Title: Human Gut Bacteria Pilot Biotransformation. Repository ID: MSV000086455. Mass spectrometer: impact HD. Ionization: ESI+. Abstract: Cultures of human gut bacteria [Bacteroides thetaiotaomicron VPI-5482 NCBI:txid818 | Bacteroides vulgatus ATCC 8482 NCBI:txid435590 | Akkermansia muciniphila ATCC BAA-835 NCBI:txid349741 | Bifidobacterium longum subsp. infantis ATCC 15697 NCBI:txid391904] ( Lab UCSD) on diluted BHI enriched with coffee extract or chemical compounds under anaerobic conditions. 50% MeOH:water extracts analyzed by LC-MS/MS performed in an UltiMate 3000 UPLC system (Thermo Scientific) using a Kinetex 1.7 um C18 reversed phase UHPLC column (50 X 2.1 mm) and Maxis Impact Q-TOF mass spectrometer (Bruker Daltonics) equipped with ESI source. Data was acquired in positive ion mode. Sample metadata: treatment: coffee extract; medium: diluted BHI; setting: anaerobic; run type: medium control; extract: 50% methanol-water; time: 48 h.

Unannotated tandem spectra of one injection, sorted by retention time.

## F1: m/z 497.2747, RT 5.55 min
strong (>30%): 497.2735
medium (5-30%): 441.2102 442.2097
weak (<5%): 128.9127 309.1084 443.2119 186.9669 104.9472 265.0798

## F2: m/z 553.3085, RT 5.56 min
strong (>30%): 363.1599 307.0927
medium (5-30%): 419.2264 364.1637 251.0242 308.0969 420.2306
weak (<5%): 475.2881 476.2950

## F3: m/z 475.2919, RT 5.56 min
strong (>30%): 307.0930 363.1601 251.0248
medium (5-30%): 473.3394 308.0971 364.1650 252.0265 419.2311
weak (<5%): 269.0325 147.0777 381.1730

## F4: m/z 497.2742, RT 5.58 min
strong (>30%): 497.2745
medium (5-30%): 441.2091 442.2140
weak (<5%): 385.1472 308.0943 235.0270 364.1627 309.0964 251.0247 337.0884 104.9476 443.2335 307.0980

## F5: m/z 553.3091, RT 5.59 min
strong (>30%): 363.1600 307.0930
medium (5-30%): 419.2257 364.1631 251.0247 420.2288 308.0952 475.2914
weak (<5%): 252.0287

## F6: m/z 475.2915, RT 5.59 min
strong (>30%): 307.0930 251.0245 363.1603
medium (5-30%): 308.0959 364.1619 473.3390 252.0287 419.2262
weak (<5%): 365.1634

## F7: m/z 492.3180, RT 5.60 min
strong (>30%): 363.1602 307.0934
medium (5-30%): 251.0255 419.2255 364.1644 308.0967 420.2300
weak (<5%): 365.1650 475.2889

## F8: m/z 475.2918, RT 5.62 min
strong (>30%): 307.0931 363.1605 251.0252
medium (5-30%): 364.1660 308.0992 252.0270 473.3366 419.2239
weak (<5%): 420.2254 309.0958 147.0807

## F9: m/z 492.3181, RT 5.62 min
strong (>30%): 363.1603 307.0926 251.0249
medium (5-30%): 419.2260 364.1625 308.0945 475.2897 420.2251
weak (<5%): 309.1013 441.2090 365.1656

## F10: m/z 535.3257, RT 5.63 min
strong (>30%): 363.1592 497.2735 307.0934 419.2283 498.2792
medium (5-30%): 251.0226 441.2102 364.1625 228.9603 420.2325 476.2898 475.2867 283.2648 252.0272 282.2596
weak (<5%): 308.0983

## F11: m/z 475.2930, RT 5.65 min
strong (>30%): 307.0936 363.1608 251.0237
medium (5-30%): 364.1641 308.0956 473.3383 252.0310 325.1026
weak (<5%): 107.9239 228.9619 174.9922

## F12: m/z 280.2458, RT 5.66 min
strong (>30%): 98.9287 191.0571 116.9437 161.0979 91.0088 116.0153 148.9903 134.9577

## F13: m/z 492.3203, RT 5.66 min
strong (>30%): 363.1595 307.0905
medium (5-30%): 419.2311 251.0268 364.1614 308.0945 420.2343 104.9499 266.8702 244.9357 128.9165 229.1275 80.8973 475.2949 489.3562 138.9436

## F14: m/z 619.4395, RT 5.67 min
strong (>30%): 619.4400 540.0034
medium (5-30%): 477.9856 558.0153 475.9823 393.9626 455.9794 415.9648 413.9659 395.9588 541.0126
weak (<5%): 331.9381 337.0894 351.9463 353.9367 457.9747 228.9615 329.9396 289.9233 478.9819 519.2601 602.0195 333.9299 290.9081 496.0019 269.9186

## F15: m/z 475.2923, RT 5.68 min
strong (>30%): 363.1606 307.0930 251.0258
medium (5-30%): 364.1641 308.0982 252.0295 128.9140 419.2238 333.2576 269.0450 83.9970 473.3305

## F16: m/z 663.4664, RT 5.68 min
strong (>30%): 663.4675
medium (5-30%): 519.2609 186.9655
weak (<5%): 228.9603 298.1265 120.0396 244.9326

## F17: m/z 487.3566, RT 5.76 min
strong (>30%): 487.3582
medium (5-30%): 485.1070 175.0006
weak (<5%): 184.8601 186.9671 244.9317 107.9225

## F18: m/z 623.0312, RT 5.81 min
strong (>30%): 623.0324 540.0038
medium (5-30%): 477.9825 558.0143 475.9868 455.9789 393.9580 413.9649 415.9655 541.0000 620.4377 351.9464 289.9262 228.9613 353.9436
weak (<5%): 333.9331 457.9777 329.9440 559.0142 373.9482 602.0203

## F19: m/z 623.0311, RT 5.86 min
strong (>30%): 623.0325 540.0025 558.0167
medium (5-30%): 477.9836 475.9868 393.9619 455.9795 415.9639 413.9659 541.0105 331.9405 351.9469
weak (<5%): 353.9461 333.9343 457.9709 478.9909 247.9115 391.9593 559.0182 128.9136 291.9209

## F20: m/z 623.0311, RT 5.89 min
strong (>30%): 623.0308 540.0026
medium (5-30%): 558.0123 477.9825 455.9836 475.9906 415.9626 541.0046 393.9583 413.9672 331.9407 274.9117 457.9760 228.9596 559.0162
weak (<5%): 287.9341 351.9463 289.9233 247.9085 493.9974

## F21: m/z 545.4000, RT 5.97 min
strong (>30%): 545.4024
medium (5-30%): 184.8570 325.1958 132.9451
weak (<5%): 487.3710 107.9225 228.9615 175.0061 186.9658

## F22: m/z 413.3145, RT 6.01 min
strong (>30%): 413.3167
medium (5-30%): 184.8584 104.9466 186.9649 128.9135 244.1176

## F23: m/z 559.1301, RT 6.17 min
strong (>30%): 559.1292
medium (5-30%): 184.8580 228.9591 301.1970 301.0459 266.8714 358.0493
weak (<5%): 302.2051 357.0545 223.0415 226.0153 225.0186

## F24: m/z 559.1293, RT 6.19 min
strong (>30%): 559.1292
medium (5-30%): 184.8597 301.1937 228.9587 346.7718 225.0399 301.0421 519.2552 242.8238 557.3694 284.7943 104.9488 223.0401
weak (<5%): 337.0835 369.1863 356.0568

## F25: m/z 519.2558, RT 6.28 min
strong (>30%): 519.2587
medium (5-30%): 184.8593
weak (<5%): 516.3870 128.9132 517.3643 104.9466 268.9787

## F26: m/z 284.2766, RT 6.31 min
strong (>30%): 284.2767
medium (5-30%): 83.0358 104.9477 149.0987 130.0845

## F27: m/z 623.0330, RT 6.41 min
strong (>30%): 623.0308 540.0033 558.0118
medium (5-30%): 477.9799 184.8578 455.9799 393.9588 475.9850 415.9634 331.9365 353.9467 413.9643 373.9555 540.9974 287.9261 346.7777 411.9763
weak (<5%): 185.8579 395.9561 329.9454 351.9475 478.9876

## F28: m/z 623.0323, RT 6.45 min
strong (>30%): 623.0281 540.0020 477.9846
medium (5-30%): 558.0122 455.9830 184.8589 415.9649 541.0073 393.9589 331.9363 475.9939 413.9658 351.9471 346.7737
weak (<5%): 242.8266 185.8590 457.9778 478.9900

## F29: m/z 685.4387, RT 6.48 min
strong (>30%): 685.4405
medium (5-30%): 184.8615 284.7895 519.2536
weak (<5%): 266.8728 209.0508 284.8192 185.8579 446.7096

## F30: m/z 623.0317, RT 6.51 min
strong (>30%): 623.0323 540.0046
medium (5-30%): 477.9857 558.0159 393.9584 184.8583 415.9612 475.9886 331.9378 413.9721 455.9842 541.0102 346.7766 289.9267 162.8723 125.9519 291.9235 478.9899
weak (<5%): 329.9411 457.9760 287.9391

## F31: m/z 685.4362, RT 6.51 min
strong (>30%): 685.4396
medium (5-30%): 184.8580 346.7730 185.8552
weak (<5%): 519.2534 226.8498 347.7776 107.9230 349.1877 284.7979

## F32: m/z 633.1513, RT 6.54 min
strong (>30%): 633.1515
medium (5-30%): 184.8583 346.7730
weak (<5%): 355.0557 301.0422 373.0906 286.9891 223.0375 357.0509 631.4794 347.7787 359.0175 284.7962 359.0499 630.4641 224.0384 284.9911 630.4217 519.2617 242.8295 350.9505 348.7738 225.0181 226.0215 319.1737

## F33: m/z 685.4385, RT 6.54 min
strong (>30%): 685.4390
medium (5-30%): 184.8579 519.2622
weak (<5%): 284.7989 346.7773 286.7965 347.7757 601.2672

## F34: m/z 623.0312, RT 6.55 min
strong (>30%): 623.0340 540.0031
medium (5-30%): 477.9858 558.0172 475.9880 184.8617 455.9787 393.9585 413.9682 541.0002
weak (<5%): 351.9488 289.9303 285.7997 602.0264 416.9676 433.9772 355.0572 329.9308 415.9625 559.0209 223.0460 354.9285 349.9442

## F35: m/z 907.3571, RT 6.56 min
strong (>30%): 907.3588
weak (<5%): 886.3965 247.1470 768.2998 184.8601 608.6152 124.0497 132.9477 515.1884 404.7468 905.5483

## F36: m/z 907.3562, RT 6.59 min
strong (>30%): 907.3560
weak (<5%): 247.1449 888.3813

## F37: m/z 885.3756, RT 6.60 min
strong (>30%): 885.3735 119.0436 767.2941 807.3275
medium (5-30%): 768.2976 689.2419 808.3306 649.2184 690.2435 729.2632 120.0504 769.3034 495.1256 650.2097 809.3303 91.0074 571.1675 377.0440 455.0940
weak (<5%): 691.2471 531.1383 572.1667 573.1786 475.2016 611.1888 447.7127 456.0989 730.2764

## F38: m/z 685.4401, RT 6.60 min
strong (>30%): 685.4360
weak (<5%): 184.8592 346.7765 519.2447 366.8008 186.9401 682.4356 284.7956 209.0488 520.2658

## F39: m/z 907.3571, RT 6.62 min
strong (>30%): 907.3575
weak (<5%): 284.8005 184.8582 346.7744 515.1899 446.7044 366.8006 608.6091 124.0451

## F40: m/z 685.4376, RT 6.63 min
strong (>30%): 685.4376
medium (5-30%): 184.8599
weak (<5%): 284.7975 337.0940 346.7754 519.2639 683.5408 508.6825

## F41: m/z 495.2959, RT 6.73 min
strong (>30%): 495.2957
medium (5-30%): 184.8592 441.2061 185.8600 104.9512
weak (<5%): 493.2247 414.2692 307.0899 226.8497

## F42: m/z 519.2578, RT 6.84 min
strong (>30%): 519.2589
medium (5-30%): 184.8584
weak (<5%): 517.3636 104.9518 186.9644 262.8468 185.8586 178.0630 242.8221

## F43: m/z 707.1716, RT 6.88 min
strong (>30%): 707.1718
medium (5-30%): 184.8603 284.7916
weak (<5%): 446.7065 346.7747 431.0755 223.0464 266.8765 242.8306 224.0383 607.3936 285.9927 355.0556 186.9666 356.0619 447.7210 185.8604 225.0358 300.0448 218.0497 424.7574 495.2567 369.7771 104.9476

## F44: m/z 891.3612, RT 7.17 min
strong (>30%): 891.3636
medium (5-30%): 284.7947 229.1262 415.1389 228.9568
weak (<5%): 184.8599 446.7108 448.7249 271.9555 464.6979 530.9871

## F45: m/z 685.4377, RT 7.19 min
strong (>30%): 685.4383
weak (<5%): 519.2562 184.8593 185.8573 266.8687 346.7767 683.3923

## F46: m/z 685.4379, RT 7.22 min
strong (>30%): 685.4359
weak (<5%): 184.8593 519.2618 284.7977 242.8246 346.7750 520.2676 156.9184 176.0318 182.8616 266.8687

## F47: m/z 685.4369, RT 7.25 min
strong (>30%): 685.4373
weak (<5%): 519.2559 184.8577 520.2641 346.7737 185.8614 176.0339 683.4453

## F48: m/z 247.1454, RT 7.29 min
strong (>30%): 124.0462 148.0498
medium (5-30%): 184.8587 107.0171 165.0800
weak (<5%): 166.9753 149.0459 108.0180 185.8599 80.8968

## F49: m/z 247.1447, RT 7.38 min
strong (>30%): 124.0458
medium (5-30%): 148.0517 165.0810 125.0483 184.8572 107.0141
weak (<5%): 82.8945

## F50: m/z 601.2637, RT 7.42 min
strong (>30%): 519.2553 520.2580
medium (5-30%): 184.8586 599.4961 284.7965 186.9632 104.9479
weak (<5%): 598.4826 329.1488 521.2598 266.8703 579.9219 107.9207 254.9621 185.8591 244.9315 253.1192 193.0504 80.8953

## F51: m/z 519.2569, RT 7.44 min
strong (>30%): 519.2563
weak (<5%): 184.8592 104.9478 517.3740 517.4357 437.1815 122.9990 204.8857 243.8275 261.0212 146.9687 217.0166 172.9511 209.0486 209.9191 259.1096 517.3407
